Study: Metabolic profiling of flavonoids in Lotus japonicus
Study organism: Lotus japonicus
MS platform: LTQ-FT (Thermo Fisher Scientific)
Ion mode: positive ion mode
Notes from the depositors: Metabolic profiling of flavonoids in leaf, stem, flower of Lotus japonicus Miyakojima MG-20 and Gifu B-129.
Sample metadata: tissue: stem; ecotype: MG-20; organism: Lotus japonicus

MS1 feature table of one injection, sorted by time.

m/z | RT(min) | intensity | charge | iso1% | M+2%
689.2155 | 6.65 | 3.5e4 | 1 | 24 | -
543.1351 | 6.67 | 4.4e4 | 1 | 22 | -
684.2599 | 6.67 | 3.9e4 | 1 | 30 | -
361.1357 | 6.67 | 2.3e4 | - | - | -
505.1790 | 6.68 | 8.1e4 | 1 | 19 | -
487.1682 | 6.68 | 8.0e4 | 1 | 21 | -
649.2225 | 6.68 | 7.7e4 | 1 | 22 | -
342.1410 | 6.68 | 5.2e4 | 1 | 11 | -
667.2332 | 6.68 | 4.5e4 | 1 | 29 | -
289.0931 | 6.68 | 2.6e4 | - | - | -
847.2990 | 6.70 | 3.8e4 | 1 | 34 | -
1027.3640 | 6.72 | 7.6e4 | 1 | 35 | -
523.1897 | 6.72 | 5.2e4 | 1 | 22 | -
295.2685 | 6.72 | 4.4e4 | - | - | -
730.3021 | 6.72 | 4.2e4 | 1 | 30 | -
527.1610 | 6.73 | 7.6e4 | - | - | -
864.3252 | 6.73 | 3.1e4 | 1 | 38 | -
1026.3799 | 6.73 | 2.6e4 | - | - | -
377.3028 | 6.75 | 1.1e5 | 1 | 16 | -
363.2771 | 6.75 | 9.6e4 | 1 | 20 | -
266.2337 | 6.75 | 8.0e4 | - | - | -
335.2556 | 6.75 | 4.2e4 | - | - | -
568.0554 | 6.75 | 3.2e4 | - | - | -
566.0582 | 6.75 | 2.5e4 | - | - | -
869.2809 | 6.75 | 2.4e4 | 1 | 37 | -
816.9903 | 6.76 | 3.6e4 | 1 | 36 | 52
814.9937 | 6.76 | 3.3e4 | 1 | 43 | -
288.1929 | 6.76 | 2.9e4 | - | - | -
1049.3463 | 6.78 | 1.3e5 | 1 | 48 | -
1046.3382 | 6.78 | 3.6e4 | 2 | 79 | -
252.2180 | 6.79 | 1.2e5 | - | - | -
875.2777 | 6.79 | 5.9e4 | 2 | 66 | -
716.2007 | 6.79 | 3.0e4 | 2 | 46 | -
887.2609 | 6.79 | 2.8e4 | 2 | 56 | -
545.1414 | 6.79 | 2.7e4 | 2 | 62 | -
712.2033 | 6.79 | 2.0e4 | 2 | 73 | -
533.1579 | 6.81 | 7.3e4 | 2 | 43 | -
704.2174 | 6.81 | 6.2e4 | 2 | 60 | -
362.0987 | 6.81 | 3.7e4 | - | - | -
883.2640 | 6.81 | 2.2e4 | 2 | 70 | -
547.2374 | 6.82 | 1.0e5 | 1 | 21 | -
846.3147 | 6.82 | 3.4e4 | - | - | -
541.1442 | 6.82 | 2.0e4 | - | - | -
738.1556 | 6.82 | 2.0e4 | - | - | -
672.2599 | 6.84 | 2.5e4 | - | - | -
330.1409 | 6.84 | 2.2e4 | - | - | -
582.0710 | 6.86 | 3.0e4 | - | - | -
580.0736 | 6.86 | 2.1e4 | - | - | -
623.1904 | 6.87 | 2.1e4 | - | - | -
306.1384 | 6.89 | 7.1e4 | - | - | -
593.1955 | 6.89 | 4.2e4 | 1 | 26 | -
615.1774 | 6.89 | 2.1e4 | - | - | -
610.2219 | 6.90 | 2.9e4 | - | - | -
585.1034 | 6.90 | 2.7e4 | - | - | -
322.2965 | 6.92 | 7.4e4 | 1 | 16 | -
285.2297 | 6.92 | 5.1e4 | - | - | -
280.2493 | 6.92 | 2.5e4 | - | - | -
428.0385 | 6.92 | 2.3e4 | - | - | -
255.0986 | 6.93 | 3.0e4 | - | - | -
989.3732 | 6.93 | 2.7e4 | - | - | -
647.2536 | 6.95 | 8.6e4 | 1 | 26 | -
669.2358 | 6.95 | 2.2e4 | - | - | -
302.2087 | 6.95 | 1.9e4 | - | - | -
266.2337 | 6.98 | 1.2e5 | 1 | 16 | -
464.2258 | 6.98 | 4.1e4 | - | - | -
327.1176 | 6.98 | 3.4e4 | - | - | -
1123.6863 | 6.98 | 3.0e4 | 1 | 85 | 33
553.3358 | 6.98 | 2.0e4 | - | - | -
448.2309 | 6.99 | 8.5e4 | - | - | -
295.2684 | 6.99 | 6.9e4 | - | - | -
335.0652 | 6.99 | 3.6e4 | - | - | -
809.3080 | 6.99 | 3.4e4 | 1 | 29 | -
286.2137 | 7.01 | 2.7e4 | - | - | -
271.1890 | 7.03 | 1.2e5 | - | - | -
480.9860 | 7.04 | 4.0e4 | - | - | -
527.1606 | 7.04 | 3.4e4 | 1 | 27 | -
811.4233 | 7.04 | 2.7e4 | - | - | -
266.2336 | 7.06 | 1.3e5 | - | - | -
469.3560 | 7.06 | 4.4e4 | 1 | 27 | -
482.9836 | 7.06 | 2.4e4 | - | - | -
252.2179 | 7.07 | 1.1e5 | - | - | -
810.9213 | 7.07 | 6.4e4 | 1 | 14 | -
471.0980 | 7.09 | 3.1e4 | - | - | -
330.1409 | 7.09 | 2.6e4 | - | - | -
589.1619 | 7.09 | 2.4e4 | - | - | -
263.0175 | 7.10 | 4.3e4 | - | - | -
814.9934 | 7.10 | 2.6e4 | - | - | -
473.0836 | 7.10 | 2.1e4 | - | - | -
683.1592 | 7.10 | 2.0e4 | - | - | -
266.2337 | 7.12 | 1.3e5 | - | - | -
810.4198 | 7.12 | 8.0e4 | - | - | -
707.1260 | 7.12 | 5.6e4 | - | - | -
385.1359 | 7.12 | 5.3e4 | - | - | -
346.2604 | 7.12 | 4.8e4 | - | - | -
693.1468 | 7.12 | 4.2e4 | - | - | -
459.1044 | 7.12 | 3.4e4 | - | - | -
473.0928 | 7.12 | 2.5e4 | - | - | -
490.1789 | 7.12 | 2.4e4 | - | - | -
816.9903 | 7.12 | 2.2e4 | - | - | -
483.0713 | 7.12 | 2.2e4 | - | - | -
537.0128 | 7.12 | 2.2e4 | - | - | -
475.0769 | 7.12 | 2.2e4 | - | - | -
342.0828 | 7.12 | 2.1e4 | - | - | -
454.1101 | 7.12 | 2.1e4 | - | - | -
465.1218 | 7.12 | 2.0e4 | - | - | -
800.2723 | 7.14 | 5.1e4 | - | - | -
473.1638 | 7.14 | 3.3e4 | - | - | -
438.1839 | 7.14 | 2.8e4 | - | - | -
426.1529 | 7.14 | 2.1e4 | - | - | -
263.0885 | 7.15 | 6.5e4 | - | - | -
783.2455 | 7.15 | 4.8e4 | - | - | -
445.1951 | 7.15 | 3.4e4 | - | - | -
295.1301 | 7.15 | 3.3e4 | - | - | -
744.0874 | 7.15 | 3.3e4 | - | - | -
306.1309 | 7.15 | 2.1e4 | - | - | -
255.0986 | 7.17 | 7.9e4 | - | - | -
555.1563 | 7.17 | 6.3e4 | - | - | -
585.1809 | 7.17 | 6.2e4 | - | - | -
275.1250 | 7.17 | 5.6e4 | - | - | -
607.2115 | 7.17 | 4.6e4 | - | - | -
278.0883 | 7.17 | 3.8e4 | - | - | -
467.1895 | 7.17 | 3.3e4 | - | - | -
361.1179 | 7.17 | 2.4e4 | - | - | -
272.0889 | 7.17 | 2.4e4 | - | - | -
624.2388 | 7.17 | 2.3e4 | - | - | -
492.1948 | 7.17 | 2.0e4 | - | - | -
560.1313 | 7.18 | 1.0e5 | - | - | -
527.2111 | 7.18 | 8.8e4 | 1 | 23 | -
389.1574 | 7.18 | 4.6e4 | - | - | -
527.1748 | 7.18 | 4.2e4 | - | - | -
566.1861 | 7.18 | 3.2e4 | - | - | -
417.1889 | 7.18 | 2.8e4 | - | - | -
430.2317 | 7.18 | 2.7e4 | - | - | -
277.1042 | 7.18 | 2.4e4 | - | - | -
541.2271 | 7.18 | 2.3e4 | - | - | -
348.0720 | 7.18 | 2.3e4 | - | - | -
475.1685 | 7.18 | 2.2e4 | - | - | -
300.1302 | 7.18 | 2.2e4 | - | - | -
523.1799 | 7.20 | 9.0e4 | 1 | 23 | -
609.1700 | 7.20 | 7.2e4 | - | - | -
368.1568 | 7.20 | 6.6e4 | - | - | -
337.1144 | 7.20 | 6.1e4 | - | - | -
323.0987 | 7.20 | 4.5e4 | - | - | -
287.0774 | 7.20 | 4.4e4 | - | - | -
455.2637 | 7.20 | 3.9e4 | - | - | -
622.2230 | 7.20 | 3.3e4 | - | - | -
984.3109 | 7.20 | 2.3e4 | - | - | -
488.1950 | 7.20 | 2.0e4 | - | - | -
305.0881 | 7.21 | 9.4e4 | 1 | 12 | -
666.2281 | 7.21 | 4.3e4 | 1 | 34 | 35
339.0938 | 7.21 | 3.8e4 | - | - | -
356.1204 | 7.21 | 2.8e4 | - | - | -
678.2130 | 7.21 | 2.6e4 | - | - | -
344.1355 | 7.23 | 2.1e4 | - | - | -
250.2104 | 7.26 | 4.1e4 | - | - | -
482.1100 | 7.26 | 2.2e4 | - | - | -
346.1260 | 7.27 | 2.8e4 | - | - | -
332.1354 | 7.29 | 6.4e4 | 1 | 12 | -
250.2104 | 7.34 | 4.1e4 | - | - | -
469.3559 | 7.35 | 6.6e4 | 1 | 27 | -
287.1631 | 7.35 | 4.6e4 | - | - | -
295.2685 | 7.37 | 6.9e4 | - | - | -
324.2393 | 7.37 | 3.7e4 | - | - | -
440.1783 | 7.38 | 3.1e4 | 1 | 23 | -
324.2394 | 7.43 | 7.0e4 | - | - | -
365.1070 | 7.43 | 2.3e4 | - | - | -
672.1366 | 7.45 | 1.9e4 | - | - | -
818.9868 | 7.46 | 3.8e4 | - | - | -
360.1516 | 7.48 | 3.3e4 | 1 | 15 | -
817.9935 | 7.49 | 2.2e4 | - | - | -
321.9631 | 7.49 | 1.9e4 | - | - | -
381.1342 | 7.54 | 6.8e4 | 1 | 14 | -
380.0338 | 7.56 | 1.0e5 | - | - | -
816.9895 | 7.57 | 7.1e4 | - | - | -
814.9926 | 7.57 | 6.7e4 | - | - | -
812.9952 | 7.57 | 3.3e4 | - | - | -
271.1890 | 7.59 | 8.9e4 | - | - | -
322.2965 | 7.65 | 4.8e4 | - | - | -
441.0207 | 7.65 | 3.7e4 | - | - | -
1118.7301 | 7.67 | 2.0e4 | - | - | -
295.2684 | 7.68 | 8.4e4 | 1 | 9 | -
480.9859 | 7.70 | 6.4e4 | - | - | -
478.9886 | 7.70 | 5.7e4 | - | - | -
674.1341 | 7.70 | 3.1e4 | - | - | -
306.9985 | 7.70 | 1.9e4 | - | - | -
482.9835 | 7.72 | 3.1e4 | - | - | -
280.2494 | 7.73 | 2.1e4 | 1 | 23 | -
266.2336 | 7.76 | 1.3e5 | - | - | -
322.2965 | 7.80 | 5.0e4 | 1 | 23 | -
1123.6856 | 7.84 | 4.2e4 | - | - | -
1146.7621 | 7.86 | 2.8e4 | - | - | -
815.9962 | 7.86 | 2.2e4 | - | - | -
271.1890 | 7.89 | 7.6e4 | - | - | -
250.2104 | 7.91 | 3.6e4 | - | - | -
295.2684 | 7.95 | 8.5e4 | - | - | -
322.2965 | 7.99 | 4.2e4 | - | - | -
295.2684 | 8.00 | 7.4e4 | - | - | -
266.2336 | 8.02 | 1.3e5 | - | - | -
271.1890 | 8.02 | 8.5e4 | - | - | -
294.2612 | 8.03 | 2.6e4 | - | - | -
